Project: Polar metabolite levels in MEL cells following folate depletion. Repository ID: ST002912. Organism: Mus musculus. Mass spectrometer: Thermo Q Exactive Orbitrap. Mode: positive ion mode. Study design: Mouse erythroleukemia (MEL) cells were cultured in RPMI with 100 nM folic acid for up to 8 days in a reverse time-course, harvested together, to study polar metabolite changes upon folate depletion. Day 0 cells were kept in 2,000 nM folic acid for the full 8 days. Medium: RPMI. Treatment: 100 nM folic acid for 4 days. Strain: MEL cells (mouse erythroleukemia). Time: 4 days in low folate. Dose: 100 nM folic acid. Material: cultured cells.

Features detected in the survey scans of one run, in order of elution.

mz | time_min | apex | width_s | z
937.775 | 19.19 | 7.0e5 | 20 | -
466.841 | 19.19 | 6.7e5 | 17 | -
442.900 | 19.19 | 6.4e5 | 26 | -
403.885 | 19.19 | 6.2e5 | 24 | -
517.864 | 19.19 | 6.0e5 | 23 | -
393.863 | 19.19 | 5.9e5 | 20 | -
990.757 | 19.19 | 5.6e5 | 20 | -
455.864 | 19.19 | 5.3e5 | 19 | -
709.782 | 19.19 | 4.9e5 | 21 | -
128.961 | 19.19 | 4.6e5 | 16 | -
531.832 | 19.19 | 4.4e5 | 11 | -
274.898 | 19.19 | 4.2e5 | 7 | -
274.894 | 19.19 | 4.1e5 | 28 | -
939.748 | 19.19 | 4.0e5 | 14 | -
781.303 | 19.19 | 3.7e5 | 11 | -
572.821 | 19.19 | 3.6e5 | 7 | -
689.773 | 19.19 | 2.9e5 | 11 | -
876.275 | 19.19 | 2.7e5 | 11 | -
700.796 | 19.19 | 2.5e5 | 13 | -
759.321 | 19.19 | 2.4e5 | 21 | -
805.758 | 19.19 | 2.4e5 | 20 | -
644.839 | 19.19 | 2.2e5 | 6 | -
444.851 | 19.19 | 2.1e5 | 17 | -
162.953 | 19.19 | 2.0e5 | 24 | -
784.746 | 19.19 | 2.0e5 | 7 | -
929.759 | 19.19 | 1.8e5 | 17 | -
862.809 | 19.19 | 1.7e5 | 11 | -
380.854 | 19.19 | 1.7e5 | 6 | -
765.740 | 19.19 | 1.6e5 | 6 | -
546.793 | 19.19 | 1.5e5 | 13 | -
75.200 | 19.19 | 1.3e5 | 7 | -
425.365 | 19.19 | 1.3e5 | 10 | -
327.007 | 19.19 | 1.2e5 | 9 | -
741.284 | 19.19 | 1.1e5 | 6 | -
961.730 | 19.19 | 1.1e5 | 6 | -
332.869 | 19.19 | 9.3e4 | 11 | -
518.365 | 19.19 | 8.9e4 | 6 | -
463.872 | 19.19 | 8.8e4 | 18 | -
504.850 | 19.19 | 8.4e4 | 11 | -
444.873 | 19.19 | 2.8e5 | 28 | -
959.757 | 19.21 | 6.5e5 | 21 | -
170.950 | 19.21 | 4.3e5 | 37 | -
413.859 | 19.21 | 3.6e5 | 13 | -
624.330 | 19.21 | 2.1e5 | 14 | -
340.865 | 19.21 | 2.1e5 | 20 | -
938.276 | 19.21 | 2.0e5 | 7 | -
102.974 | 19.21 | 2.0e5 | 26 | -
234.821 | 19.21 | 1.6e5 | 17 | -
784.779 | 19.21 | 1.5e5 | 13 | -
436.356 | 19.21 | 1.4e5 | 16 | -
235.037 | 19.21 | 1.0e5 | 7 | -
128.960 | 19.23 | 8.1e5 | 21 | -
168.938 | 19.23 | 3.4e5 | 14 | -
845.275 | 19.23 | 2.7e5 | 7 | -
572.851 | 19.23 | 2.7e5 | 11 | -
212.032 | 19.23 | 2.5e5 | 40 | -
91.743 | 19.23 | 2.4e5 | 28 | -
708.311 | 19.23 | 2.0e5 | 6 | -
801.312 | 19.23 | 1.8e5 | 9 | -
128.966 | 19.23 | 1.7e5 | 14 | -
418.871 | 19.23 | 1.1e5 | 14 | -
360.922 | 19.23 | 8.5e4 | 6 | -
251.944 | 19.23 | 8.0e4 | 6 | -
633.348 | 19.26 | 2.8e5 | 24 | -
84.964 | 19.26 | 2.4e5 | 10 | -
532.832 | 19.26 | 1.7e5 | 22 | -
480.821 | 19.26 | 1.5e5 | 10 | -
531.814 | 19.26 | 1.1e5 | 3 | -
70.754 | 19.26 | 1.1e5 | 10 | -
542.821 | 19.26 | 9.5e4 | 14 | -
436.857 | 19.26 | 9.4e4 | 7 | -
359.896 | 19.26 | 8.1e4 | 17 | -
434.857 | 19.26 | 8.0e4 | 9 | -
495.882 | 19.26 | 7.1e4 | 4 | -
398.840 | 19.26 | 7.1e4 | 7 | -
717.330 | 19.28 | 2.4e5 | 7 | -
750.803 | 19.28 | 1.5e5 | 6 | -
414.849 | 19.28 | 1.4e5 | 19 | -
254.932 | 19.28 | 1.1e5 | 7 | -
487.365 | 19.28 | 7.7e4 | 9 | -
296.935 | 19.28 | 7.7e4 | 7 | -
441.297 | 19.28 | 6.4e4 | 6 | -
462.878 | 19.28 | 6.7e4 | 4 | -
378.879 | 19.30 | 3.3e5 | 16 | -
129.002 | 19.30 | 2.9e5 | 14 | -
234.902 | 19.30 | 1.9e5 | 10 | -
761.794 | 19.30 | 1.3e5 | 7 | -
70.316 | 19.30 | 8.8e4 | 7 | -
446.814 | 19.30 | 7.6e4 | 6 | -
360.891 | 19.30 | 7.5e4 | 4 | -
518.366 | 19.30 | 5.4e4 | 6 | -
274.897 | 19.31 | 9.6e4 | 10 | -
308.885 | 19.33 | 1.8e5 | 46 | -
484.843 | 19.33 | 1.7e5 | 40 | -
464.844 | 19.33 | 1.3e5 | 11 | -
128.933 | 19.33 | 1.2e5 | 6 | -
274.789 | 19.33 | 9.5e4 | 7 | -
261.130 | 19.33 | 8.9e4 | 4 | -
773.755 | 19.33 | 8.5e4 | 10 | -
291.640 | 19.33 | 7.7e4 | 11 | -
332.868 | 19.33 | 7.7e4 | 4 | -
443.838 | 19.33 | 6.9e4 | 6 | -
467.843 | 19.33 | 6.8e4 | 3 | -
316.905 | 19.33 | 6.7e4 | 4 | -
478.835 | 19.33 | 6.3e4 | 6 | -
294.905 | 19.33 | 5.8e4 | 6 | -
275.029 | 19.33 | 5.8e4 | 6 | -
487.365 | 19.35 | 1.3e5 | 4 | -
140.068 | 19.35 | 1.3e5 | 13 | -
318.919 | 19.35 | 1.1e5 | 9 | -
524.836 | 19.35 | 8.5e4 | 3 | -
168.887 | 19.35 | 7.7e4 | 9 | -
394.365 | 19.35 | 6.9e4 | 4 | -
128.992 | 19.37 | 3.5e5 | 10 | -
625.802 | 19.37 | 2.3e5 | 4 | -
168.939 | 19.37 | 2.2e5 | 9 | -
292.908 | 19.37 | 1.9e5 | 46 | -
398.872 | 19.37 | 1.3e5 | 41 | 1
378.905 | 19.37 | 9.0e4 | 17 | -
256.058 | 19.37 | 6.6e4 | 6 | -
169.004 | 19.37 | 5.7e4 | 6 | -
186.944 | 19.40 | 2.9e5 | 53 | -
312.907 | 19.40 | 2.5e5 | 23 | -
128.941 | 19.40 | 1.7e5 | 10 | -
414.375 | 19.40 | 7.0e4 | 4 | -
334.865 | 19.40 | 6.2e4 | 18 | -
319.894 | 19.40 | 5.6e4 | 9 | -
128.960 | 19.42 | 3.6e5 | 9 | -
128.969 | 19.45 | 8.4e4 | 6 | -
547.833 | 19.45 | 7.2e4 | 4 | -
516.833 | 19.45 | 7.1e4 | 4 | -
682.824 | 19.45 | 6.8e4 | 7 | -
360.890 | 19.45 | 6.7e4 | 3 | -
272.915 | 19.45 | 6.3e4 | 6 | -
113.107 | 19.47 | 7.0e5 | 361 | -
206.943 | 19.47 | 3.2e5 | 23 | -
226.936 | 19.47 | 2.6e5 | 47 | -
162.929 | 19.47 | 2.4e5 | 23 | -
128.907 | 19.47 | 1.1e5 | 6 | -
175.119 | 19.47 | 8.1e4 | 10 | -
651.825 | 19.47 | 7.3e4 | 9 | -
819.787 | 19.47 | 7.0e4 | 6 | -
505.841 | 19.47 | 6.9e4 | 7 | -
140.971 | 19.49 | 5.8e5 | 24 | -
568.784 | 19.49 | 2.8e5 | 10 | -
546.803 | 19.49 | 1.6e5 | 9 | -
608.802 | 19.49 | 1.3e5 | 9 | -
652.766 | 19.49 | 1.3e5 | 10 | -
714.766 | 19.49 | 8.1e4 | 10 | -
291.887 | 19.49 | 7.7e4 | 10 | -
139.050 | 19.49 | 7.0e4 | 26 | -
218.949 | 19.49 | 6.6e4 | 13 | -
330.876 | 19.49 | 6.2e4 | 10 | -
820.729 | 19.49 | 5.7e4 | 7 | -
462.820 | 19.52 | 6.1e5 | 9 | 1
440.838 | 19.52 | 3.7e5 | 10 | -
502.812 | 19.52 | 3.2e5 | 10 | 1
502.838 | 19.52 | 2.5e5 | 9 | 1
564.839 | 19.52 | 1.8e5 | 10 | -
670.803 | 19.52 | 1.5e5 | 12 | -
630.784 | 19.52 | 1.4e5 | 10 | -
648.821 | 19.52 | 1.4e5 | 9 | -
674.747 | 19.52 | 1.3e5 | 10 | -
120.972 | 19.52 | 1.2e5 | 20 | -
692.784 | 19.52 | 1.1e5 | 9 | -
608.776 | 19.52 | 1.0e5 | 9 | -
736.747 | 19.52 | 7.6e4 | 9 | -
357.859 | 19.52 | 7.5e4 | 7 | -
732.802 | 19.52 | 7.4e4 | 10 | -
111.055 | 19.52 | 5.8e4 | 6 | -
524.820 | 19.52 | 2.0e5 | 9 | -
418.856 | 19.54 | 4.6e5 | 10 | -
396.874 | 19.54 | 3.2e5 | 12 | -
586.821 | 19.54 | 1.5e5 | 10 | -
136.950 | 19.54 | 8.3e4 | 14 | -
146.980 | 19.54 | 7.0e4 | 22 | -
200.164 | 19.54 | 6.3e4 | 16 | -
129.002 | 19.54 | 5.7e4 | 6 | -
268.902 | 19.55 | 3.0e5 | 10 | -
480.856 | 19.55 | 2.6e5 | 10 | 1
292.882 | 19.55 | 1.6e5 | 10 | -
312.892 | 19.57 | 7.3e5 | 10 | 1
224.912 | 19.57 | 3.1e5 | 13 | -
542.857 | 19.57 | 2.9e5 | 12 | 1
144.921 | 19.57 | 1.7e5 | 7 | -
144.921 | 19.57 | 1.5e5 | 6 | -
336.871 | 19.57 | 1.2e5 | 7 | -
540.794 | 19.57 | 8.9e4 | 6 | -
646.757 | 19.57 | 8.5e4 | 6 | -
358.853 | 19.57 | 8.3e4 | 8 | -
664.792 | 19.57 | 8.1e4 | 12 | -
686.775 | 19.57 | 7.2e4 | 6 | -
128.915 | 19.57 | 6.9e4 | 6 | -
74.060 | 19.57 | 6.9e4 | 13 | -
602.794 | 19.57 | 6.8e4 | 7 | -
228.232 | 19.57 | 6.2e4 | 17 | -
624.775 | 19.57 | 6.1e4 | 6 | -
119.040 | 19.57 | 6.0e4 | 19 | -
624.749 | 19.57 | 5.6e4 | 6 | -
478.794 | 19.57 | 3.0e5 | 7 | 1
518.787 | 19.57 | 1.2e5 | 7 | -
374.892 | 19.57 | 1.0e5 | 10 | -
500.869 | 19.57 | 8.4e4 | 10 | -
284.867 | 19.57 | 5.9e4 | 10 | -
228.909 | 19.59 | 2.2e5 | 12 | -
558.830 | 19.59 | 1.8e5 | 9 | -
456.812 | 19.59 | 1.5e5 | 8 | -
222.917 | 19.59 | 1.5e5 | 12 | -
584.758 | 19.59 | 1.3e5 | 7 | -
580.813 | 19.59 | 9.6e4 | 7 | -
562.775 | 19.59 | 7.0e4 | 7 | -
328.881 | 19.59 | 6.8e4 | 8 | -
372.829 | 19.59 | 5.8e5 | 8 | 1
412.822 | 19.59 | 3.8e5 | 7 | 1
534.761 | 19.59 | 6.6e4 | 7 | -
350.848 | 19.61 | 6.7e5 | 8 | -
434.830 | 19.61 | 1.8e5 | 9 | -
496.831 | 19.61 | 1.6e5 | 8 | -
518.812 | 19.61 | 1.1e5 | 7 | -
600.732 | 19.61 | 7.9e4 | 6 | -
196.938 | 19.61 | 7.5e4 | 10 | -
218.896 | 19.61 | 7.5e4 | 13 | -
122.945 | 19.61 | 6.6e4 | 13 | -
680.766 | 19.61 | 5.5e4 | 6 | -
412.848 | 19.62 | 1.9e5 | 8 | -
494.768 | 19.62 | 1.9e5 | 7 | -
472.787 | 19.62 | 1.1e5 | 7 | -
534.786 | 19.62 | 7.9e4 | 7 | -
352.845 | 19.64 | 9.0e4 | 8 | -
596.786 | 19.64 | 7.9e4 | 7 | -
240.886 | 19.64 | 7.2e4 | 9 | -
616.706 | 19.64 | 5.6e4 | 6 | -
428.796 | 19.64 | 2.2e5 | 7 | -
284.876 | 19.64 | 1.1e5 | 10 | -
366.821 | 19.66 | 5.8e5 | 9 | 1
328.866 | 19.66 | 5.1e5 | 9 | 1
388.803 | 19.66 | 4.8e5 | 7 | 1
244.883 | 19.66 | 2.6e5 | 12 | -
444.771 | 19.66 | 2.2e5 | 7 | -
574.804 | 19.66 | 2.0e5 | 7 | -
510.742 | 19.66 | 2.0e5 | 7 | -
156.945 | 19.66 | 1.8e5 | 15 | -
306.883 | 19.66 | 1.7e5 | 10 | -
450.804 | 19.66 | 1.7e5 | 8 | -
512.804 | 19.66 | 1.4e5 | 8 | -
612.760 | 19.66 | 1.4e5 | 7 | -
488.760 | 19.66 | 1.3e5 | 7 | -
178.903 | 19.66 | 1.3e5 | 15 | -
550.760 | 19.66 | 1.1e5 | 7 | -
304.862 | 19.66 | 8.4e4 | 7 | -
634.742 | 19.66 | 7.2e4 | 6 | -
202.918 | 19.66 | 7.0e4 | 10 | -
446.768 | 19.66 | 6.5e4 | 7 | -
550.734 | 19.66 | 5.8e4 | 7 | -
300.841 | 19.66 | 5.7e4 | 7 | -
344.854 | 19.66 | 5.6e4 | 6 | -
428.822 | 19.67 | 2.4e5 | 9 | 1
390.866 | 19.67 | 5.7e4 | 10 | -
404.777 | 19.69 | 4.9e5 | 8 | -
590.779 | 19.69 | 2.6e5 | 10 | -
466.778 | 19.69 | 2.4e5 | 7 | -
80.954 | 19.69 | 2.3e5 | 16 | -
528.779 | 19.69 | 2.1e5 | 8 | 1
628.734 | 19.69 | 1.9e5 | 9 | -
526.716 | 19.69 | 1.5e5 | 7 | -
406.775 | 19.69 | 1.2e5 | 9 | -
566.733 | 19.69 | 1.1e5 | 10 | -
234.870 | 19.69 | 1.0e5 | 9 | -
750.671 | 19.69 | 7.3e4 | 6 | -
182.925 | 19.69 | 6.9e4 | 15 | -
588.715 | 19.69 | 6.9e4 | 6 | -
712.715 | 19.69 | 6.7e4 | 7 | -
462.742 | 19.69 | 6.7e4 | 9 | -
592.777 | 19.69 | 6.7e4 | 7 | -
490.822 | 19.69 | 6.5e4 | 7 | -
528.714 | 19.69 | 5.6e4 | 8 | -
504.735 | 19.69 | 1.5e5 | 9 | -
344.839 | 19.71 | 6.1e5 | 13 | 1
138.919 | 19.71 | 5.6e5 | 7 | -
460.745 | 19.71 | 1.7e5 | 9 | -
542.690 | 19.71 | 1.5e5 | 10 | -
666.690 | 19.71 | 9.6e4 | 10 | -
604.689 | 19.71 | 7.4e4 | 7 | -
468.776 | 19.71 | 7.0e4 | 8 | -
630.732 | 19.71 | 6.6e4 | 7 | -
506.733 | 19.71 | 5.6e4 | 7 | -
384.793 | 19.72 | 2.4e5 | 11 | -
406.840 | 19.72 | 9.5e4 | 9 | -
444.796 | 19.74 | 4.1e5 | 13 | 1
161.905 | 19.74 | 3.4e5 | 23 | -
644.708 | 19.74 | 2.5e5 | 14 | -
482.752 | 19.74 | 2.4e5 | 13 | 1
238.891 | 19.74 | 1.8e5 | 14 | -
506.796 | 19.74 | 1.4e5 | 11 | -
476.718 | 19.74 | 1.3e5 | 14 | -
608.751 | 19.74 | 1.3e5 | 13 | -
218.891 | 19.74 | 9.8e4 | 17 | -
728.690 | 19.74 | 9.2e4 | 10 | -
866.600 | 19.74 | 6.2e4 | 7 | -
160.847 | 19.74 | 5.9e4 | 13 | -
420.751 | 19.74 | 3.5e5 | 15 | 1
520.709 | 19.74 | 1.7e5 | 12 | 1
286.835 | 19.74 | 5.5e4 | 10 | -
322.857 | 19.76 | 5.1e5 | 22 | 1
606.753 | 19.76 | 4.1e5 | 13 | -
176.866 | 19.76 | 2.9e5 | 16 | -
544.752 | 19.76 | 2.8e5 | 12 | 1
558.663 | 19.76 | 1.7e5 | 16 | -
582.708 | 19.76 | 1.6e5 | 14 | -
299.816 | 19.76 | 1.4e5 | 20 | -
316.815 | 19.76 | 7.7e4 | 13 | -
766.645 | 19.76 | 7.2e4 | 10 | -
623.729 | 19.76 | 6.1e4 | 9 | -
274.858 | 19.76 | 6.0e4 | 13 | -
684.661 | 19.76 | 5.6e4 | 13 | -
176.883 | 19.78 | 3.0e5 | 6 | -
162.905 | 19.78 | 1.8e5 | 22 | -
782.619 | 19.78 | 1.2e5 | 13 | -
646.706 | 19.78 | 1.1e5 | 13 | -
320.836 | 19.78 | 1.1e5 | 20 | -
620.663 | 19.78 | 9.4e4 | 13 | -
784.617 | 19.78 | 7.8e4 | 17 | -
882.574 | 19.78 | 6.8e4 | 14 | -
560.661 | 19.78 | 6.7e4 | 16 | -
144.066 | 19.78 | 5.9e4 | 20 | -
422.814 | 19.81 | 3.0e5 | 17 | -
562.724 | 19.81 | 2.8e5 | 19 | -
744.664 | 19.81 | 1.2e5 | 17 | -
220.864 | 19.81 | 1.1e5 | 19 | -
494.690 | 19.81 | 1.1e5 | 16 | -
720.618 | 19.81 | 1.0e5 | 13 | -
576.635 | 19.81 | 9.5e4 | 16 | -
176.812 | 19.81 | 9.2e4 | 9 | -
584.705 | 19.81 | 9.0e4 | 13 | -
537.713 | 19.81 | 8.6e4 | 9 | -
746.662 | 19.81 | 8.5e4 | 13 | -
90.091 | 19.81 | 7.9e4 | 26 | -
664.679 | 19.81 | 7.8e4 | 20 | -
424.812 | 19.81 | 7.5e4 | 22 | -
176.953 | 19.81 | 6.8e4 | 9 | -
661.682 | 19.81 | 6.5e4 | 10 | -
844.618 | 19.81 | 6.4e4 | 9 | -
706.707 | 19.81 | 6.2e4 | 10 | -
402.782 | 19.81 | 6.0e4 | 14 | -
244.190 | 19.81 | 6.0e4 | 32 | -
524.768 | 19.81 | 1.3e5 | 19 | -
624.724 | 19.83 | 3.2e5 | 20 | -
262.855 | 19.83 | 3.0e5 | 22 | -
598.682 | 19.83 | 2.9e5 | 22 | -
636.638 | 19.83 | 1.3e5 | 19 | -
682.663 | 19.83 | 1.2e5 | 14 | -
478.716 | 19.83 | 8.3e4 | 13 | -
277.094 | 19.83 | 8.2e4 | 26 | -
722.681 | 19.83 | 7.9e4 | 20 | -
862.591 | 19.83 | 7.6e4 | 20 | -
358.775 | 19.83 | 6.8e4 | 19 | -
626.722 | 19.83 | 6.8e4 | 16 | -
545.700 | 19.83 | 5.9e4 | 16 | -
356.777 | 19.84 | 4.4e5 | 19 | -
622.726 | 19.86 | 7.5e5 | 20 | -
560.726 | 19.86 | 5.7e5 | 20 | -
176.867 | 19.86 | 5.6e5 | 13 | -
660.682 | 19.86 | 5.3e5 | 19 | -
436.725 | 19.86 | 5.0e5 | 20 | -
498.726 | 19.86 | 4.2e5 | 19 | 1
462.768 | 19.86 | 3.2e5 | 20 | -
662.680 | 19.86 | 2.8e5 | 17 | -
536.683 | 19.86 | 2.7e5 | 17 | 1
798.594 | 19.86 | 2.2e5 | 16 | 1
160.897 | 19.86 | 2.1e5 | 7 | -
250.843 | 19.86 | 1.9e5 | 30 | -
574.637 | 19.86 | 1.8e5 | 17 | -
236.838 | 19.86 | 1.8e5 | 23 | -
698.637 | 19.86 | 1.8e5 | 20 | -
315.790 | 19.86 | 1.6e5 | 19 | -
418.740 | 19.86 | 1.5e5 | 17 | -
176.937 | 19.86 | 1.3e5 | 16 | -
178.865 | 19.86 | 1.2e5 | 17 | -
477.747 | 19.86 | 1.1e5 | 16 | -
900.547 | 19.86 | 1.0e5 | 17 | -
742.656 | 19.86 | 9.4e4 | 10 | -
518.697 | 19.86 | 9.0e4 | 13 | -
838.545 | 19.86 | 8.8e4 | 12 | -
596.677 | 19.86 | 8.2e4 | 13 | -
515.700 | 19.86 | 8.1e4 | 6 | -
402.766 | 19.86 | 7.9e4 | 8 | -
526.691 | 19.86 | 7.3e4 | 6 | -
522.770 | 19.86 | 3.2e5 | 19 | 1
372.751 | 19.88 | 5.3e5 | 19 | -
578.698 | 19.88 | 4.4e5 | 19 | 1
400.767 | 19.88 | 4.3e5 | 20 | -
678.654 | 19.88 | 3.7e5 | 19 | 1
760.637 | 19.88 | 3.0e5 | 17 | -
238.875 | 19.88 | 2.7e5 | 26 | -
552.656 | 19.88 | 2.3e5 | 20 | -
438.723 | 19.88 | 1.9e5 | 20 | -
380.783 | 19.88 | 1.9e5 | 20 | -
492.692 | 19.88 | 1.8e5 | 16 | -
600.679 | 19.88 | 1.7e5 | 19 | -
652.611 | 19.88 | 1.6e5 | 17 | -
